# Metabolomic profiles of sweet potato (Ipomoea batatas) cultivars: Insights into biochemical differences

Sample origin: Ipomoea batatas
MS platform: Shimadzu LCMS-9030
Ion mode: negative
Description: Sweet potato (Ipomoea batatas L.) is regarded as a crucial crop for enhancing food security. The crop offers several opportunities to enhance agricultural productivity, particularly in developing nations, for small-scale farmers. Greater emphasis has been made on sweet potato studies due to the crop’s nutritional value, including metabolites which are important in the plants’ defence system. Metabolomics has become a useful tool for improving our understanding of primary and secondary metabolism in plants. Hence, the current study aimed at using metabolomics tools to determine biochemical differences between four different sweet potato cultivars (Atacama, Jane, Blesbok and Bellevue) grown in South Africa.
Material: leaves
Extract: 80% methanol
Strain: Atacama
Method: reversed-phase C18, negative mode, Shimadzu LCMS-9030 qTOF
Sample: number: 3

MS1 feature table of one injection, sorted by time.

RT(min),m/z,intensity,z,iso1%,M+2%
7.76,547.2455,2.9e3,-,-,-
7.76,833.5123,2.0e3,-,-,-
7.76,589.1859,1.5e3,-,-,-
7.76,900.5488,1.2e3,-,-,-
7.76,922.5284,1.1e3,-,-,-
7.76,895.5102,1.7e3,-,-,-
7.76,449.7077,1.5e3,-,-,-
7.76,449.6335,1.1e3,-,-,-
7.76,793.5166,1.9e3,-,-,-
7.76,791.5325,1.1e3,-,-,-
7.77,507.2267,2.1e3,-,-,-
7.77,899.5443,1.7e3,-,-,-
7.77,449.8974,1.3e3,-,-,-
7.77,594.1916,1.2e3,-,-,-
7.77,921.5262,2.2e3,-,-,-
7.78,281.2489,2.8e3,-,-,-
7.78,590.1947,1.7e3,1,49,-
7.78,617.1820,1.3e3,-,-,-
7.78,794.5213,9.8e2,-,-,-
7.78,450.8418,9.8e2,-,-,-
7.78,450.7105,1.0e3,3,57,-
7.78,450.7860,9.8e2,-,-,-
7.78,450.0239,9.6e2,-,-,-
7.79,603.2023,1.2e3,-,-,-
7.80,312.8366,1.2e3,-,-,-
7.81,585.2436,2.9e3,-,-,-
7.81,653.2306,1.1e3,-,-,-
7.81,449.4211,1.5e3,-,-,-
7.81,510.2931,1.4e3,-,-,-
7.82,384.1617,2.9e3,1,34,-
7.82,652.4026,2.1e3,-,-,-
7.83,130.9439,3.7e3,-,-,-
7.83,449.7755,1.2e3,-,-,-
7.83,192.9289,1.7e3,-,-,-
7.84,145.9264,1.6e3,-,-,-
7.84,653.4053,1.0e3,-,-,-
7.85,328.9037,9.7e2,-,-,-
7.86,376.1306,2.5e3,-,-,-
7.86,375.1350,1.8e3,-,-,-
7.86,485.2835,1.0e3,-,-,-
